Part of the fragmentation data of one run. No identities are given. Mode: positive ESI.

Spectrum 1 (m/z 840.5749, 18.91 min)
<pre>
93.1164 2
101.0870 2
103.9555 2
109.1387 2
169.8640 2
199.0136 2
249.2936 3
383.3299 2
404.8484 3
405.2041 2
496.4985 3
528.7787 22
542.9730 3
546.7880 100
608.7440 8
626.7543 11
644.7646 24
712.4901 3
712.5540 5
</pre>

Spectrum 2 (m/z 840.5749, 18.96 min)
<pre>
60.0311 2
74.0307 2
80.0938 2
124.9702 2
221.1720 2
271.2858 2
339.2320 2
462.3246 2
528.7764 18
546.7881 100
570.8247 2
608.7465 3
626.7537 8
644.7651 26
711.9800 4
712.0472 3
815.6958 2
</pre>

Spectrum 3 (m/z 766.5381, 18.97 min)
<pre>
55.0284 2
109.1014 3
139.8834 2
173.1172 4
224.9589 2
378.7685 2
443.8565 2
465.3574 28
467.3728 66
493.3883 100
495.4044 23
577.5187 85
613.4443 2
712.0552 4
</pre>

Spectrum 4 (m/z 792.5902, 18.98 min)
<pre>
59.9215 3
65.0716 3
76.0176 3
83.9258 3
184.0732 15
189.9082 3
493.3882 100
603.5337 33
712.7543 10
</pre>

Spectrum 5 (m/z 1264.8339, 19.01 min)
<pre>
109.0806 5
109.0975 5
127.0619 6
211.8700 5
211.9057 100
211.9185 73
244.8003 5
248.0875 6
260.8534 5
274.2056 5
315.2533 7
356.0347 6
393.2516 7
413.0086 6
457.0450 6
480.8415 38
491.4094 27
505.4247 22
578.8202 11
648.0013 6
664.1416 6
891.7420 6
1227.6727 6
</pre>

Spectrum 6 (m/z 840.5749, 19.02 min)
<pre>
210.0537 3
231.9326 2
243.8267 2
314.9534 2
355.9738 2
525.3245 2
528.7756 18
546.7878 100
549.8416 2
608.7456 3
626.7531 8
644.7652 26
711.9815 4
</pre>

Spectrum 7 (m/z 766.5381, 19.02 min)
<pre>
53.9539 1
54.9077 1
64.9269 1
64.9293 1
109.1013 2
158.8511 2
173.1169 3
237.2204 2
253.7598 2
300.7897 1
313.1758 2
363.1882 2
372.6638 2
465.3575 27
467.3730 51
493.3883 100
495.4043 22
507.4299 2
577.5189 63
614.8542 2
651.5303 2
712.0047 4
</pre>

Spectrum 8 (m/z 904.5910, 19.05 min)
<pre>
62.9809 5
211.8497 5
211.8561 4
211.8785 19
211.8826 10
211.8903 16
211.9088 100
211.9211 45
351.3432 5
363.4011 5
590.3759 5
667.5369 5
873.1968 5
</pre>

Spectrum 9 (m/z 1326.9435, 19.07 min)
<pre>
134.0650 4
211.8766 5
211.9141 100
211.9250 14
241.9932 3
245.2679 3
313.3661 4
363.1286 4
543.1260 4
565.9078 4
607.5247 4
625.1098 4
828.4224 4
907.1736 4
1036.5354 4
1220.8601 5
</pre>

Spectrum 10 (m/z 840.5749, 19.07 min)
<pre>
99.9956 2
109.1131 2
140.9942 2
167.0427 2
332.7520 2
432.1786 2
488.7725 2
528.7790 24
546.7881 100
608.7463 3
615.6781 2
626.7558 8
644.7646 23
712.5646 5
</pre>

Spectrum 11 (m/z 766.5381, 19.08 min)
<pre>
61.0797 2
64.9250 2
64.9344 3
64.9518 3
95.0122 3
149.8409 3
173.1176 3
268.0880 3
292.9937 3
465.3567 35
467.3726 53
483.5139 3
493.3885 100
495.4042 26
548.5044 3
577.5185 72
583.3895 2
712.5725 5
</pre>

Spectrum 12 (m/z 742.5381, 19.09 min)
<pre>
51.9197 2
77.0211 2
77.0731 2
106.0773 3
146.9938 2
178.8766 2
265.0415 2
460.6698 2
510.7669 5
528.7774 70
528.8220 2
546.7880 100
608.7430 3
626.7540 3
644.7637 3
712.4880 6
712.5485 3
</pre>

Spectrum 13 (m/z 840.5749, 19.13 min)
<pre>
60.0054 2
65.0549 2
77.0777 3
133.9412 3
237.8007 2
270.2157 2
308.8073 2
327.0434 2
414.7610 2
524.8048 3
528.7775 13
546.7883 100
547.7711 3
608.7453 3
626.7541 13
644.7657 27
712.2681 10
</pre>

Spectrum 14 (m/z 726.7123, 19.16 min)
<pre>
62.9490 4
80.9599 4
86.8972 4
132.1573 4
205.7899 4
211.8896 6
211.9034 22
211.9158 100
253.9638 4
260.9623 4
382.1605 5
409.3103 7
452.0949 4
</pre>

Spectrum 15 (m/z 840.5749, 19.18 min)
<pre>
62.9402 2
69.0645 3
211.8843 5
211.9143 61
211.9249 10
376.6739 2
528.7767 29
546.7881 100
589.1367 3
608.7439 5
626.7553 16
644.7645 34
694.4737 3
</pre>

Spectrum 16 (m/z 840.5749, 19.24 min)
<pre>
62.0362 2
65.9434 2
160.1455 2
160.8889 2
218.7612 2
219.1380 2
424.4701 2
528.7776 21
546.7882 100
554.4996 2
593.5195 2
608.7419 2
626.7568 12
644.7644 35
703.4266 2
712.5466 4
712.6046 2
</pre>

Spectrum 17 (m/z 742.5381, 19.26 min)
<pre>
136.9950 2
152.0757 2
211.8863 4
211.9111 52
211.9233 15
223.2163 3
354.2368 2
411.4085 2
506.7978 3
510.7668 8
528.7352 3
528.7776 68
546.7883 100
608.7444 4
644.8995 3
667.9830 2
693.0438 2
</pre>

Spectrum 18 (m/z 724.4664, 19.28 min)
<pre>
69.0704 5
81.0704 5
109.1491 5
159.8770 4
178.9451 4
187.0931 5
207.9315 5
211.8793 25
211.9082 100
211.9205 54
215.8581 5
236.2921 5
425.3056 26
597.4816 5
</pre>

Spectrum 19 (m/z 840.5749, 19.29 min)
<pre>
67.0823 2
82.0047 2
100.0331 2
348.2278 2
362.0771 2
528.7773 23
546.7880 100
626.7515 14
636.4484 2
644.7656 23
712.5688 7
</pre>

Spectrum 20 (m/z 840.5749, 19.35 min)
<pre>
99.8999 2
142.1362 2
171.8232 2
311.0014 2
346.3730 2
420.3958 2
463.3412 2
524.8070 2
528.7784 22
546.7885 100
608.7441 3
618.7660 2
624.2401 2
626.7543 9
644.7653 23
670.4792 2
682.7911 2
712.5764 9
</pre>

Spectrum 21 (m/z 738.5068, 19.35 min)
<pre>
62.9842 4
63.0062 7
72.9893 5
109.0507 5
131.0040 5
180.8061 5
187.0218 5
211.8706 10
211.8955 15
211.9049 70
211.9173 100
231.2438 6
310.1233 5
369.2831 6
518.5544 6
</pre>

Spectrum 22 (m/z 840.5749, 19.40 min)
<pre>
59.9728 2
196.8056 2
250.2142 2
385.2028 2
528.7782 21
546.7883 100
608.7446 3
626.7555 9
644.7654 28
710.0098 2
712.0189 8
</pre>

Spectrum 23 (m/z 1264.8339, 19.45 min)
<pre>
211.8822 3
211.9142 100
295.7657 4
369.6973 4
480.8424 34
491.4085 9
578.8177 16
806.4946 4
</pre>

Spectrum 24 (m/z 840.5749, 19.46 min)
<pre>
60.0242 2
64.9650 2
68.9762 2
77.0760 2
121.9578 2
127.1546 2
247.2683 2
271.1279 2
477.1134 2
524.8056 2
528.7774 23
546.7881 100
608.7404 3
626.7536 11
644.7642 24
711.9554 4
</pre>

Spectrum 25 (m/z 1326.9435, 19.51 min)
<pre>
101.9231 4
148.0705 4
154.8159 6
211.8455 5
211.8722 11
211.8815 5
211.9083 100
211.9208 62
374.3622 6
523.4752 7
536.8713 5
582.3082 5
616.1128 5
767.0783 5
844.0245 6
1292.5020 5
</pre>

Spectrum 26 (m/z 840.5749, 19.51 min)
<pre>
64.9978 2
65.0587 2
77.0377 2
82.9327 2
93.9624 2
126.9851 2
263.2333 2
291.0573 2
464.3278 2
528.7784 23
546.7884 100
608.7431 3
626.7534 11
644.7638 28
712.6121 4
</pre>

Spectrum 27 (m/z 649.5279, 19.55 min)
<pre>
57.0704 3
64.8957 3
69.0706 4
73.0257 3
123.1171 17
140.0262 3
175.1119 5
184.0732 18
189.1276 3
190.2245 3
224.1618 3
269.1909 4
307.2775 3
393.3150 52
395.3309 100
430.6868 3
451.3358 3
537.5168 3
571.7850 3
617.0253 3
</pre>

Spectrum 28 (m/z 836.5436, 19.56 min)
<pre>
77.8969 6
77.9664 5
85.0832 6
93.9070 6
184.0739 8
211.8608 22
211.8798 78
211.8981 30
211.9114 100
211.9219 67
211.9346 12
301.7783 7
557.1991 8
</pre>

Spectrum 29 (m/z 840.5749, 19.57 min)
<pre>
100.0727 2
131.1178 3
228.1823 3
240.8017 3
306.6918 3
351.9754 3
361.9007 3
528.7786 24
546.7886 100
608.7408 6
626.7532 11
644.7650 29
712.5071 6
712.5751 5
729.9047 3
770.7265 3
</pre>

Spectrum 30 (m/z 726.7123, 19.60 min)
<pre>
58.0010 5
59.8886 4
115.8691 5
116.1386 5
133.9749 5
169.8418 5
194.1878 6
211.8513 7
211.8631 19
211.8786 100
211.8922 23
211.9041 38
211.9137 42
211.9230 28
211.9322 7
338.9469 4
372.7023 5
408.4723 5
465.7924 5
581.9680 6
617.6479 6
666.2756 5
</pre>

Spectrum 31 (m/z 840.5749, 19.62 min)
<pre>
60.8947 3
80.0352 3
124.8559 3
126.0710 3
211.8624 10
211.8771 72
211.8906 13
211.9016 20
211.9107 23
211.9200 22
211.9287 10
211.9405 5
413.2486 3
468.2449 3
528.7781 21
546.7881 100
608.7432 4
626.7571 6
644.7643 22
</pre>

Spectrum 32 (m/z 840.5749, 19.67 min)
<pre>
64.9773 3
282.9637 3
300.2696 3
325.2771 3
515.9628 3
528.7785 32
546.7881 100
608.7438 4
626.7502 13
644.7644 27
712.5084 6
720.6641 3
796.8313 3
</pre>

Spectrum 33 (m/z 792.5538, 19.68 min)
<pre>
58.9006 4
69.0424 4
114.1023 4
142.9483 18
143.1514 4
211.8635 20
211.8795 100
211.8930 20
211.9049 37
211.9142 38
211.9236 28
211.9333 6
307.2609 4
478.7611 5
</pre>

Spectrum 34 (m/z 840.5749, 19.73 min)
<pre>
66.0219 2
86.1115 2
104.9419 2
129.1477 2
240.8922 2
249.1259 2
250.8659 2
383.0038 2
413.2743 2
430.1786 3
448.9632 2
496.0541 3
499.2934 2
499.3403 3
528.7781 20
546.7883 100
608.7430 3
626.7540 11
644.7656 28
712.5130 4
712.5721 3
</pre>

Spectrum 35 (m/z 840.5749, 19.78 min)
<pre>
118.0262 2
120.0111 2
253.3153 2
268.0885 2
291.8775 2
325.1590 2
382.4067 2
425.8271 3
528.7780 23
546.1305 2
546.7880 100
608.7389 3
610.8416 2
626.7531 13
644.7652 21
712.5146 9
</pre>

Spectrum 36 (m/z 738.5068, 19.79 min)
<pre>
116.8540 4
211.8626 6
211.8702 7
211.8919 17
211.9040 26
211.9142 100
411.2275 5
528.7620 5
</pre>

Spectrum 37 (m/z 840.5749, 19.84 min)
<pre>
60.9492 3
232.9882 3
276.2496 2
316.3278 2
378.1001 2
428.1267 2
459.3597 2
524.8076 2
528.7773 20
531.4080 2
546.7883 100
547.3446 2
608.7426 4
626.7536 10
644.7658 33
676.2039 2
711.6403 5
711.7077 4
</pre>

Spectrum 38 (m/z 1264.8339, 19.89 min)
<pre>
89.0016 4
120.1078 4
179.8764 4
211.8909 6
211.9038 34
211.9163 100
238.9165 4
245.2528 5
274.7792 4
410.2288 5
480.8420 26
505.4262 9
578.8213 10
632.8815 5
947.4120 5
1024.7340 8
</pre>

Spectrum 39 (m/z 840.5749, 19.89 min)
<pre>
199.0434 2
210.9168 2
246.2323 2
256.0931 2
259.1638 2
502.8174 2
528.7781 18
530.6857 2
546.7881 100
608.7441 4
626.7542 11
644.7645 29
711.9921 6
</pre>

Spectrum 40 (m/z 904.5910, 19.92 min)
<pre>
63.0434 5
77.8704 5
95.1015 5
103.0809 5
165.1879 5
211.8561 7
211.8875 26
211.9090 100
211.9212 57
309.0122 5
378.9349 6
606.0817 5
633.2601 5
</pre>

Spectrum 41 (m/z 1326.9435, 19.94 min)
<pre>
102.8730 4
130.0528 5
139.8633 5
211.8688 10
211.8973 23
211.9052 35
211.9170 100
360.7156 4
440.7391 5
623.2236 5
650.0359 4
875.9023 5
</pre>

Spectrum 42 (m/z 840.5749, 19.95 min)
<pre>
64.8902 2
76.9461 2
156.8735 2
166.0493 2
170.9063 2
214.0697 3
293.1223 3
302.0342 2
470.1079 3
478.8201 3
528.7773 26
546.7883 100
626.7546 10
644.7641 30
712.5068 5
712.5703 3
</pre>

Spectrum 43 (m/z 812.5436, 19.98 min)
<pre>
62.9764 6
77.1109 7
152.1370 5
184.0738 22
211.8410 7
211.8616 12
211.8795 56
211.8852 57
211.9031 48
211.9148 100
211.9263 39
316.1329 6
383.2791 22
388.1161 6
411.3116 9
463.3433 7
493.4253 26
518.7886 9
583.4924 6
664.5454 8
764.4150 7
</pre>

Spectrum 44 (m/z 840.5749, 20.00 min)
<pre>
117.9406 2
250.1907 2
387.1575 2
425.4665 2
528.7778 23
546.7885 100
603.1758 2
608.7424 4
626.7540 15
641.7533 2
644.7650 20
712.4708 3
712.5331 4
</pre>

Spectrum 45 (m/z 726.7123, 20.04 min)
<pre>
62.9970 6
66.0381 6
77.0867 6
77.1074 6
211.8617 16
211.8814 67
211.9021 42
211.9135 100
211.9248 45
211.9392 6
240.2147 6
248.7587 5
329.9922 6
351.9947 6
</pre>

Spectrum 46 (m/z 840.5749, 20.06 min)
<pre>
66.0496 2
146.8220 2
203.7625 2
211.8658 9
211.8875 16
211.9093 35
211.9209 32
309.3246 2
374.7776 2
438.7824 2
525.8732 2
528.7779 20
546.7885 100
608.7445 4
614.0846 2
626.7548 16
644.7645 26
</pre>

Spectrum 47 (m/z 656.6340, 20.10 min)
<pre>
51.0399 3
56.0718 3
85.1169 3
168.7993 4
211.8775 15
211.8971 13
211.9059 39
211.9179 72
228.1031 3
260.9192 3
362.8887 4
363.3124 4
383.3153 23
411.3467 59
439.3779 100
467.4090 67
619.2332 4
</pre>

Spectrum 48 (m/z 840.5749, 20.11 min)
<pre>
64.9383 2
64.9444 2
64.9748 2
100.0567 2
160.0735 2
318.7152 2
355.9096 2
521.9851 2
528.7775 20
546.7883 100
608.7413 3
626.7525 16
644.7657 32
672.8355 2
712.5368 4
712.5992 3
</pre>

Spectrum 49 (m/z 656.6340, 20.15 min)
<pre>
383.3155 60
411.3465 28
439.3781 31
439.4109 2
467.4094 100
495.4396 2
</pre>

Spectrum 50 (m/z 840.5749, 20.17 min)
<pre>
58.9461 2
89.0033 2
89.0110 2
175.8412 2
255.7986 2
324.1184 2
380.1896 2
396.3774 2
449.9159 2
524.8021 2
528.7780 25
546.7881 100
608.7425 4
626.7543 12
637.8408 2
644.7636 28
712.5858 8
720.4464 2
</pre>

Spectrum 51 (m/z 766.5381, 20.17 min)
<pre>
56.0700 4
74.9288 4
107.9619 5
136.9249 4
211.8613 5
211.8710 6
211.8904 15
211.8969 17
211.9040 18
211.9149 100
229.0641 4
237.9715 4
336.0115 4
361.8476 4
480.7619 4
489.5448 4
715.0080 5
726.2962 4
</pre>

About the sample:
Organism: Saccharomyces cerevisiae
Acquired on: Q Exactive
Run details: method: LC-MS PRM, Q Exactive HF, C18 reverse phase; material: yeast lipid extract spiked with target lipid standards
Data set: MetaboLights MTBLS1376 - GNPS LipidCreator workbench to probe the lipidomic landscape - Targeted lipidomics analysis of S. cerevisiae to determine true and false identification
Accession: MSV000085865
